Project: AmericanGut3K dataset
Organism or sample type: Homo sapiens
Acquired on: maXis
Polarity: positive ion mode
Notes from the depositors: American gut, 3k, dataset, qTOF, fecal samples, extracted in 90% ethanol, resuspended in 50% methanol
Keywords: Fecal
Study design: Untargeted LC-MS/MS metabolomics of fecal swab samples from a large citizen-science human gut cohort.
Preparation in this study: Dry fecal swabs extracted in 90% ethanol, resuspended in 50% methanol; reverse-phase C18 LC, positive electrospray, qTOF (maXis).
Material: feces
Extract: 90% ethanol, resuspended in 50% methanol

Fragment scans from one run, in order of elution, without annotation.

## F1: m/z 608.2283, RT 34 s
#ProductMz|Abundance %
608.2339|46
590.2262|9
540.0649|10
520.1343|10
492.2232|34
454.0175|11
441.0460|8
419.1598|9
411.0945|9
410.1829|9
403.1387|100
403.0725|9
400.1104|11
385.1226|28
365.1201|11
335.0706|11
330.0280|8
287.1206|16
276.2578|9
218.0686|9
214.0865|13
206.1017|8
182.0447|30
168.0680|50
138.0556|74
138.0196|11
126.0565|15
96.0465|8

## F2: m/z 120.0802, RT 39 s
#ProductMz|Abundance %
120.0802|100
78.9817|9

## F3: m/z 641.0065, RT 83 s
#ProductMz|Abundance %
641.0011|100
626.6884|29
620.9943|45
615.8211|31
610.4963|48
602.0333|62
595.2165|31
578.1654|48
565.8597|42
550.5353|48
539.0155|31
528.8395|28
515.9857|38
515.0654|25
508.7903|32
501.9698|28
500.8343|28
494.9550|65
483.9892|38
477.3713|45
462.8551|25
437.9646|38
344.8543|31
274.9414|45
219.0199|63

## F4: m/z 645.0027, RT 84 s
#ProductMz|Abundance %
638.9799|62
623.0035|67
561.9814|54
552.9241|62
550.7540|44
524.0841|56
501.8664|49
478.9694|64
462.9282|49
318.9379|100

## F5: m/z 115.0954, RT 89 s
#ProductMz|Abundance %
97.0647|42
75.0275|100
74.9310|44

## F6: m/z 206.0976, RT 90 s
#ProductMz|Abundance %
206.0945|5
204.0079|10
196.9791|9
189.0743|22
188.0702|100
187.0940|7
183.9494|9
151.9765|13
149.0651|13
146.0606|46
144.0817|7
121.0947|7
118.0631|9
117.0554|7

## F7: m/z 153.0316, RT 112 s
#ProductMz|Abundance %
153.0289|53
151.0173|4
150.9925|5
146.9772|4
142.0374|33
139.0345|13
138.8787|10
136.0809|7
133.0341|100
132.9855|6
129.0285|14
127.0166|13
122.0464|7
122.0150|7
120.0240|30
118.0113|8
116.9332|6
114.9669|5
107.0224|10
101.0296|8
100.9894|6
98.0144|7
95.0264|12
93.0372|5
86.9762|6

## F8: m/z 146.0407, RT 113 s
#ProductMz|Abundance %
146.0420|100
135.0498|18
133.0342|11
126.0444|29
124.0149|6
115.0064|7
113.0358|8
111.0195|9
104.0309|8
103.0403|16

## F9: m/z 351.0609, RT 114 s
#ProductMz|Abundance %
347.0816|3
334.0298|3
323.0627|5
307.0663|3
306.0552|8
305.9716|3
305.0542|100
304.9973|2
279.0722|3
271.1534|2
265.0637|4
253.0974|5
245.1191|4
242.9266|3
240.9664|3
236.0923|3
235.0833|6
229.9230|3
228.9154|2
221.0718|12
215.0535|2
209.0692|3
206.1019|3
195.0532|7
177.0438|13
159.0320|5
149.0370|2
145.0489|3

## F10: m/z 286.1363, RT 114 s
#ProductMz|Abundance %
269.1143|9
268.1109|43
267.1038|19
231.0832|43
223.1074|13
222.1048|67
221.1016|100
211.1014|5
206.0662|5
191.0894|17
176.0340|4
163.0991|19
163.0279|5
161.0842|5
155.0471|5
151.0779|6
147.0646|36
144.0734|5
142.0992|4
120.0719|6
119.0719|27
104.0408|18
103.0769|19
103.0380|80
89.0617|8
88.0483|5
87.0427|13
77.0627|5

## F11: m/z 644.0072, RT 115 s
#ProductMz|Abundance %
644.0137|100
641.0041|15
627.2562|5
595.0786|6
588.7356|6
567.9390|10
566.1111|5
563.0674|5
530.9288|6
502.8481|5
499.9851|8
473.1761|7
415.0961|7
413.0246|10
397.9582|6
391.9711|6
355.0503|6
347.0744|6
333.3509|9
301.1286|5
277.0726|7
276.0068|5
254.0241|8
232.9300|8
223.1704|12
214.9839|9
205.9793|5
124.9889|7

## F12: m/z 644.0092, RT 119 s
#ProductMz|Abundance %
644.0092|100
642.0865|5
642.0276|7
640.9827|5
617.9837|4
612.8861|8
603.0211|6
602.0159|12
597.9517|5
590.0651|5
571.9206|4
538.8057|3
531.2527|5
530.9729|4
501.1794|5
496.8734|4
485.0953|4
480.9271|6
473.5582|5
418.0442|5
401.9250|4
344.9408|6
334.8721|3
313.9540|5
298.9865|4
207.1867|5
194.8721|6
163.0832|4

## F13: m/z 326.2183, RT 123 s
#ProductMz|Abundance %
326.2145|100
313.0223|5
308.1372|5
307.2079|4
302.8695|8
299.8969|12
295.0857|4
289.0229|6
274.9081|5
259.1260|9
258.9381|5
237.0470|6
225.1245|9
219.1163|8
205.0193|6
183.1053|7
181.0859|9
177.1080|7
175.0295|6
165.8228|5
145.0702|10
132.1048|7
125.0701|7
87.0475|9

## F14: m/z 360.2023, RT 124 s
#ProductMz|Abundance %
358.1407|23
350.8708|23
342.0570|32
337.2133|29
334.9532|40
318.1116|38
314.1812|32
309.9493|34
307.9352|29
301.7831|33
294.0146|22
291.0158|45
281.1004|22
270.0682|30
255.2236|47
247.0856|49
198.9389|23
177.1021|30
159.0683|48
128.1096|58
123.1146|100
113.0321|37
102.0890|67
89.0652|47
81.0332|51

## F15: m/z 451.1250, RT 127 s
#ProductMz|Abundance %
451.1210|100
449.1401|6
448.0922|7
426.2090|5
424.9620|7
417.0237|5
415.1168|5
397.2423|7
390.0934|9
385.1192|5
371.1660|6
362.9980|5
341.0282|7
334.9317|4
331.1786|7
322.0953|5
310.0821|10
300.1083|5
293.1366|8
272.0529|7
261.0464|11
254.9782|7
218.0894|9
189.1252|6
183.9870|8
175.0859|8
149.0630|9

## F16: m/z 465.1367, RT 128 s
#ProductMz|Abundance %
465.1400|100
463.2942|8
463.1267|6
462.2209|5
438.9832|3
435.1362|6
427.4339|4
425.3033|4
388.2643|4
385.1472|7
373.1581|4
341.2449|4
337.0567|5
329.2086|4
297.1057|3
281.0165|3
243.1199|4
240.0850|6
235.0811|3
230.8768|5
224.9597|3
195.0604|4
193.0573|3
175.1316|4
161.0804|4
157.1244|3
138.0584|4
130.0868|4

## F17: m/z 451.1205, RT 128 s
#ProductMz|Abundance %
451.1217|100
449.1858|9
432.1469|5
431.0218|5
409.0225|5
398.3853|6
372.8781|6
362.0343|10
349.0323|5
340.8744|5
338.2034|5
331.1799|15
306.1232|5
289.9431|5
283.1047|5
270.0888|5
266.0650|6
265.9611|5
228.9542|4
202.0684|6
189.0648|4
177.0844|6
165.1250|6
164.9859|6
147.1058|5
147.0661|6
117.0682|6
108.0437|5

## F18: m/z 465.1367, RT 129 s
#ProductMz|Abundance %
465.1361|100
462.2337|4
462.1179|3
460.9714|4
460.1084|4
447.6927|4
446.9666|4
445.2598|7
445.1205|3
431.0862|4
408.4868|4
392.9486|5
385.1474|11
383.2566|4
377.1104|4
363.1302|4
349.0750|3
327.1230|3
301.0125|5
295.0185|4
290.1767|4
288.1437|3
249.0614|5
214.9968|4
210.0215|3
193.0411|5
163.1156|5
131.0753|4

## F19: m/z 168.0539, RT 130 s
#ProductMz|Abundance %
168.0548|100
163.0264|2
162.0090|5
159.0296|4
155.0490|8
149.9656|7
148.0587|13
146.0418|3
139.0522|32
137.0550|3
127.0243|3
126.9680|3
126.0447|10
125.9835|7
123.0937|3
114.9704|3
108.0594|4
84.9589|14

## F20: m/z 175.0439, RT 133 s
#ProductMz|Abundance %
175.0441|100
159.0338|1
155.0464|20
151.0297|1
146.0423|16
142.0372|1
137.0375|1
136.9072|1
133.0356|6
132.9806|1
132.0427|1
129.0294|1
126.0435|8
120.0272|2
117.0350|1
114.9687|1
111.0206|1
103.0394|1
98.0141|1

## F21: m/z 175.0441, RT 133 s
#ProductMz|Abundance %
175.0436|100
163.0294|1
159.0342|1
155.0465|14
152.0435|1
147.0457|1
146.0418|13
146.0098|1
142.0408|1
141.0497|1
133.0334|8
132.0454|1
126.0440|4
124.0271|1
117.0397|1

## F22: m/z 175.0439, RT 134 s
#ProductMz|Abundance %
175.0436|100
155.0469|16
150.9923|1
146.0412|11
142.0372|1
133.0338|4
126.0419|3
124.0271|1
117.0404|1
111.0172|1

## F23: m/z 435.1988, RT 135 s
#ProductMz|Abundance %
435.1985|100
433.2050|5
418.1877|12
417.2028|8
417.1786|6
411.0367|9
387.9958|5
364.2321|6
364.0007|7
355.0089|6
350.0588|6
337.9996|10
335.1858|5
335.0284|8
329.1364|7
328.0947|6
323.1923|6
274.0973|6
273.1732|6
258.0520|6
245.0200|7
236.2418|7
159.1246|9
155.0848|5
149.0115|6
133.0876|7
122.0933|5
109.0042|20

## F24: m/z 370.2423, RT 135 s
#ProductMz|Abundance %
370.2441|100
368.1561|6
358.0083|7
349.0027|7
348.0047|7
336.2043|6
321.0160|8
316.9481|7
315.9420|7
314.0739|8
306.1418|6
297.9912|10
289.9431|6
278.0151|7
254.9334|6
250.0002|11
247.9319|13
245.0074|6
235.1155|6
227.1353|8
210.9201|6
207.1381|6
204.0027|6
201.1228|6
191.0621|6
133.0614|7
119.0502|7
109.1034|7

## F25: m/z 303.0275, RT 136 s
#ProductMz|Abundance %
303.0291|100
301.0733|10
292.0901|23
284.1801|9
283.1703|12
268.0366|23
260.2362|10
245.1559|13
245.0981|9
243.0408|13
242.0400|10
240.1228|12
237.9156|20
200.9645|14
181.0357|10
179.1237|9
175.0454|14
143.0448|12
137.1033|18
137.0599|10
133.0832|14
113.0624|15
111.1155|15
107.0477|17

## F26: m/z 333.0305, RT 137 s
#ProductMz|Abundance %
333.0304|10
331.0881|8
319.0259|6
315.1068|6
314.1598|8
313.2758|8
303.1428|7
297.0242|13
287.1104|8
282.0585|8
275.1089|100
274.0976|8
265.1774|10
261.0682|13
252.1433|6
232.0829|6
231.0873|15
217.1053|9
205.0515|9
190.1247|9
187.0574|8
181.0568|7
179.1195|9
178.0362|11
172.1074|9
166.0712|7
143.0304|7
135.1138|10

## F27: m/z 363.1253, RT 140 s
#ProductMz|Abundance %
363.1279|100
361.1542|12
347.1628|20
341.2335|10
339.9973|12
337.0457|19
333.0301|12
329.1067|9
306.0692|10
305.1751|12
280.9695|13
275.1021|35
259.0502|12
251.0787|23
251.0001|15
245.0886|17
243.0832|41
241.9599|18
234.0917|14
233.0657|13
220.1080|10
216.1338|24
183.0800|20
175.0429|17
150.9709|16
128.0211|10
123.0782|11
108.0898|9

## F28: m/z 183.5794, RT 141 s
#ProductMz|Abundance %
181.0340|3
177.0435|3
171.0647|4
164.9998|3
164.0273|3
163.0646|3
163.0269|24
162.0686|14
161.0645|100
159.9666|7
151.0039|3
149.0594|6
149.0077|2
148.0551|18
145.0171|10
143.0049|5
141.9579|3
139.0526|27
126.0449|19
119.0004|4
117.0384|3
113.9636|3
97.9697|2
84.9758|4

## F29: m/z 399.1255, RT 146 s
#ProductMz|Abundance %
399.1227|100
397.0489|3
380.1285|6
379.1211|9
378.0084|4
377.0511|3
371.4326|4
370.2533|3
368.9879|3
363.0658|3
344.1330|3
343.1286|5
341.1173|32
341.0755|3
331.1667|3
327.1918|3
284.9786|4
279.1405|3
277.0878|6
269.1589|4
269.0776|3
257.1520|4
235.1145|3
226.0688|3
201.1618|3
191.0943|8
160.0967|3
133.0887|4

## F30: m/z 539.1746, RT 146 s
#ProductMz|Abundance %
539.1737|100
537.2990|4
537.1199|5
529.6592|5
528.0822|4
523.2661|4
523.2382|4
507.5066|4
472.0602|5
465.6701|5
442.0618|4
420.2553|4
420.2200|4
419.2151|8
416.0968|5
397.2048|4
383.0297|4
377.1382|11
279.1355|5
255.0509|6
253.1478|6
217.0803|4
180.0594|4
180.0353|4
177.1115|4
177.0556|6
133.0839|4
103.0395|10

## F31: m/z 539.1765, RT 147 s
#ProductMz|Abundance %
539.1744|100
537.1900|5
537.1516|11
521.2703|8
513.0330|5
503.2338|6
479.0777|5
477.0768|6
467.2090|6
439.2541|12
437.2302|7
435.1487|5
419.2044|4
415.0316|5
409.0908|6
381.0919|5
377.1471|12
367.1591|5
282.9752|6
255.0618|5
227.0716|5
212.1386|6
195.0548|7
193.0615|5
184.9488|4
147.0613|4
103.0695|5
103.0383|9

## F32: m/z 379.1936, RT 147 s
#ProductMz|Abundance %
379.1933|2
377.1413|100
320.1394|3
319.1357|16

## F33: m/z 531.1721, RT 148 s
#ProductMz|Abundance %
528.1998|4
528.1557|5
523.7104|4
469.8775|4
469.0790|6
465.1601|5
464.1091|4
461.9885|4
453.1896|7
452.2251|23
451.2166|100
451.1664|4
448.1352|4
437.2317|10
437.1949|7
418.5116|5
394.2171|4
393.1995|4
353.1307|4
349.0167|5
326.1320|3
314.1276|3
277.0822|4
249.1295|6
228.0887|4
216.0772|5
174.8975|5
155.1218|5

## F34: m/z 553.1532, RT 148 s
#ProductMz|Abundance %
553.1593|20
550.1340|9
533.0231|11
516.1860|9
497.9122|14
483.0706|11
474.1917|11
474.0758|17
473.1992|100
471.5118|14
462.7104|10
426.9785|11
414.1484|10
393.1206|20
388.0356|10
375.1809|9
310.2282|14
302.0277|13
284.9563|9
283.1165|11
279.1201|17
274.1097|12
268.0904|10
265.1428|13
248.8932|12
239.0890|14
193.1218|15
153.0922|12

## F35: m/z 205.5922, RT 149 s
#ProductMz|Abundance %
201.0807|4
189.0409|16
187.0280|6
184.0768|6
183.0776|100
181.0817|4
181.0381|14
174.0730|8
163.0268|8
161.0653|52
160.0513|4
152.0590|5
149.1358|6
148.0542|17
146.0204|4
145.0177|16
143.0052|5
139.0538|25
126.0494|7
100.0291|4

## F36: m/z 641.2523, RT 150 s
#ProductMz|Abundance %
373.2359|3
372.2304|20
371.2274|100
327.1986|3
273.0281|2
271.0306|11
221.1375|3
177.1111|14
156.0103|10
133.0852|22
89.0596|17

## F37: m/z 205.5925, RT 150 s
#ProductMz|Abundance %
190.0477|4
189.0424|31
184.0803|8
183.0780|100
182.0717|3
181.0397|6
179.1211|3
174.0667|3
171.9859|3
164.0450|3
163.0276|17
161.0654|79
161.0118|5
160.0566|6
159.0095|3
152.0574|3
149.1355|6
148.9723|3
146.0262|3
145.0186|15
143.0025|3
142.9515|3
140.0510|3
139.0527|6
137.0142|3
126.0441|6
120.1053|4
117.0412|3

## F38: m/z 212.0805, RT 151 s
#ProductMz|Abundance %
212.0808|100
207.0541|2
205.0173|2
190.0659|4
189.0425|2
183.0781|30
181.0625|2
181.0354|2
177.0555|2
174.0738|2
168.0582|2
163.0287|3
162.0732|1
161.0645|18
159.0460|1
152.0613|2
151.0269|2
148.0569|3
147.0374|2
146.0413|2
145.0168|1
139.0518|11
133.0172|1
126.0436|5
125.9856|1
117.0385|2
115.0241|1
89.0605|1

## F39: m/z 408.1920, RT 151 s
#ProductMz|Abundance %
408.1922|100
350.1866|9
349.1833|53

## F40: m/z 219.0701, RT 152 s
#ProductMz|Abundance %
219.0703|100
207.0517|2
196.0650|2
195.0540|1
191.0716|1
190.0675|24
189.0428|1
182.0665|1
181.0624|7
177.0435|1
168.0547|23
163.0280|2
162.0705|1
161.0649|12
159.0504|4
155.0448|4
152.0561|1
148.0568|4
146.0405|9
145.0175|1
139.0513|8
133.0335|1
133.0170|1
132.9774|1
126.0446|3
117.0404|2
115.0083|1
102.0165|1

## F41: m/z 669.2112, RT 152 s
#ProductMz|Abundance %
401.1918|3
400.1913|11
399.1860|64
354.1848|5
353.1798|13
323.1685|2
279.1414|3
273.0277|7
272.0318|12
271.0310|100
235.1167|4
191.0908|6
158.0065|3
157.0132|3
156.0109|41
147.0660|5
133.0838|2
103.0391|16

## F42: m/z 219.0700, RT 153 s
#ProductMz|Abundance %
219.0705|100
207.0542|1
195.0511|1
192.0654|1
191.0721|1
190.0679|32
181.0637|6
177.0432|1
169.0583|1
168.0543|21
163.0277|1
161.0638|11
159.0496|4
155.0464|6
152.0597|1
148.0584|4
146.0405|9
145.0179|1
139.0515|9
133.0168|1
126.0444|4
120.0276|1
115.0074|1
111.0204|1

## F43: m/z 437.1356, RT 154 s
#ProductMz|Abundance %
437.1360|100
435.2198|8
435.1419|2
405.1864|1
393.1376|1
381.1396|2
379.1262|12
361.1393|1
361.1106|1
321.1212|2
291.1099|3
277.0973|2
265.0957|2
252.0765|1
251.0807|4
247.0865|2
239.0763|2
234.0721|1
233.0699|3
221.0682|7
207.0538|5
203.0595|3
195.0542|2
189.0444|3
177.0462|3
163.0305|2
159.0341|3
145.0212|1

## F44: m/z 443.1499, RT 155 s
#ProductMz|Abundance %
443.1501|100
441.1202|2
436.8538|1
429.2931|1
429.2285|2
427.2401|1
426.2298|2
426.2081|1
423.1432|10
401.0192|1
399.1613|2
387.1456|1
386.1367|1
385.1432|25
318.1540|1
291.0645|2
277.0837|1
253.1014|1
219.1299|1
219.0949|1
217.1077|1
207.0401|1
163.0228|1
155.1090|1
145.0861|1
129.0535|1
103.0377|5
102.0595|1

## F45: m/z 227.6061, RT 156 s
#ProductMz|Abundance %
225.0657|9
207.0525|52
205.0912|100
205.0374|7
196.0875|4
189.0426|18
187.0269|5
183.0786|55
181.0394|15
177.0459|5
174.0766|5
163.0272|25
161.0643|52
152.0587|4
145.0174|27
139.0536|10
126.0426|4

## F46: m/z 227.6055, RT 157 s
#ProductMz|Abundance %
225.0625|7
207.0534|44
206.0928|6
205.0914|100
196.0815|5
189.0452|24
185.0291|4
183.0768|51
181.0348|6
174.0745|8
163.0269|26
162.0674|4
161.0654|45
152.0602|5
145.0167|19
139.0533|17
137.0154|4
126.0439|7
120.0464|4
117.0436|3

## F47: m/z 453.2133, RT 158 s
#ProductMz|Abundance %
453.2168|6
451.2146|100
394.2121|2
393.2098|14

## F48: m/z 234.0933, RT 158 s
#ProductMz|Abundance %
234.0931|100
225.0962|2
225.0640|1
221.0754|2
212.0753|2
207.0522|6
205.0906|16
205.0416|2
204.0776|2
203.0745|2
196.0824|3
190.0674|1
183.0768|15
181.0627|4
181.0379|1
177.0451|1
174.0726|2
168.0555|3
163.0258|2
161.0657|21
152.0585|2
148.0567|3
147.0363|3
146.0418|2
145.0174|3
139.0519|4
133.0169|2
76.0285|1

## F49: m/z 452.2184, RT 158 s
#ProductMz|Abundance %
452.2185|100
394.2134|9
393.2101|56

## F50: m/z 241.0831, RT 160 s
#ProductMz|Abundance %
241.0834|100
233.0706|2
221.0677|1
218.0807|6
212.0809|20
207.0532|2
204.0805|1
203.0753|11
190.0680|13
183.0789|6
181.0606|8
181.0393|2
177.0472|2
169.0568|1
168.0547|13
163.0259|1
161.0640|5
159.0483|6
155.0480|3
152.0623|1
148.0564|2
146.0413|6
139.0523|4
133.0149|1
126.0445|2
115.0069|1
103.0400|2
100.9901|1

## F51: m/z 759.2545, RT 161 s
#ProductMz|Abundance %
657.0615|3
612.7318|5
522.3126|3
499.1687|3
489.1857|5
488.1772|23
487.1749|100
486.8688|5
485.1549|14
483.1634|8
482.1580|12
481.1603|11
481.1022|3
469.1454|3
467.1949|10
466.1953|4
465.1969|8
429.1716|16
377.1063|4
365.2334|3
341.1144|3
303.2338|3
277.0892|4
265.0984|3
233.0712|4
200.1567|3
145.1061|3
141.0511|3
